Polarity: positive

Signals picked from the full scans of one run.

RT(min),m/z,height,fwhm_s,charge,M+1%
16.09,686.681,1.4e1,5,-,-
16.09,170.104,1.4e1,4,-,-
16.09,732.746,1.3e1,4,-,-
16.09,653.560,1.1e1,5,-,-
16.10,636.638,3.0e1,4,-,-
16.10,630.591,2.6e1,4,-,-
16.10,521.485,1.7e1,4,-,-
16.10,661.648,1.3e1,6,-,-
16.10,718.695,1.2e1,6,-,-
16.10,505.463,7.1e0,5,-,-
16.11,595.597,2.9e1,8,-,-
16.11,632.619,2.8e1,5,-,-
16.11,588.557,2.4e1,5,-,-
16.11,662.650,2.4e1,4,-,-
16.11,549.530,1.8e1,7,-,-
16.11,679.685,1.3e1,6,-,-
16.11,744.699,9.1e0,4,-,-
16.11,105.957,9.1e0,9,-,-
16.12,927.236,1.8e1,4,-,-
16.12,544.507,8.1e0,3,-,-
16.12,414.271,4.9e0,7,-,-
16.13,646.616,2.8e1,5,-,-
16.13,621.619,2.7e1,5,-,-
16.13,500.516,1.4e1,3,-,-
16.13,518.473,1.2e1,5,-,-
16.13,601.547,1.2e1,5,-,-
16.13,574.537,2.5e1,8,-,-
16.13,510.502,2.4e1,7,-,-
16.13,619.602,2.3e1,5,-,-
16.13,609.622,2.0e1,5,-,-
16.13,482.460,2.0e1,4,-,-
16.13,672.646,2.0e1,5,-,-
16.13,702.684,1.7e1,3,-,-
16.14,630.602,2.6e1,3,-,-
16.14,114.018,9.1e0,8,-,-
16.14,494.809,8.1e0,5,-,-
16.14,517.481,6.1e0,6,-,-
16.15,562.519,3.0e1,6,-,-
16.15,678.689,1.9e1,4,-,-
16.15,487.358,1.2e1,4,-,-
16.16,554.575,3.2e1,4,-,-
16.16,102.129,3.1e1,17,-,-
16.16,273.171,2.1e1,6,-,-
16.16,319.300,1.8e1,4,-,-
16.16,165.990,1.3e1,8,-,-
16.16,587.520,9.3e0,4,-,-
16.17,524.521,2.5e1,10,-,-
16.17,644.619,2.2e1,5,-,-
16.17,526.536,2.1e1,4,-,-
16.17,633.618,1.5e1,3,-,-
16.17,105.955,9.9e0,6,-,-
16.18,223.992,2.5e1,5,-,-
16.18,710.661,1.4e1,4,-,-
16.18,359.240,1.3e1,3,-,-
16.19,546.504,1.9e1,7,-,-
16.19,603.560,1.8e1,4,-,-
16.19,498.511,1.4e1,4,-,-
16.19,537.523,2.5e1,4,-,-
16.19,574.527,2.4e1,6,-,-
16.19,615.576,1.9e1,4,-,-
16.19,573.522,1.3e1,3,-,-
16.19,823.666,5.1e0,4,-,-
16.20,679.683,1.6e1,4,-,-
16.20,470.463,1.2e1,3,-,-
16.21,538.538,3.0e1,13,-,-
16.21,113.018,1.9e1,6,-,-
16.22,596.621,3.1e1,5,-,-
16.22,652.664,2.8e1,5,-,-
16.22,136.021,1.6e1,4,-,-
16.22,675.637,1.5e1,4,-,-
16.22,631.607,1.4e1,5,-,-
16.22,720.709,1.1e1,5,-,-
16.23,576.557,3.5e1,15,-,-
16.23,664.671,2.3e1,4,-,-
16.23,562.543,2.3e1,3,-,-
16.23,553.557,2.2e1,5,-,-
16.23,149.940,8.1e0,2,-,-
16.24,624.641,2.9e1,8,-,-
16.24,602.559,2.8e1,8,-,-
16.24,136.026,1.5e1,3,-,-
16.24,700.693,1.2e1,5,-,-
16.24,545.484,8.1e0,5,-,-
16.24,142.099,7.6e0,5,-,-
16.24,620.604,3.6e1,3,-,-
16.24,622.624,3.4e1,4,-,-
16.24,650.675,3.0e1,6,-,-
16.24,548.520,2.9e1,11,-,-
16.24,549.515,2.1e1,4,-,-
16.24,603.545,1.9e1,6,-,-
16.24,245.885,1.5e1,5,-,-
16.24,586.508,1.5e1,5,-,-
16.24,157.091,1.2e1,4,-,-
16.24,701.676,1.2e1,5,-,-
16.25,136.026,1.5e1,3,-,-
16.25,702.708,1.5e1,3,-,-
16.25,542.577,1.5e1,4,-,-
16.25,497.488,1.3e1,6,-,-
16.26,536.522,3.2e1,22,-,-
16.26,637.645,2.4e1,9,-,-
16.26,589.555,1.9e1,3,-,-
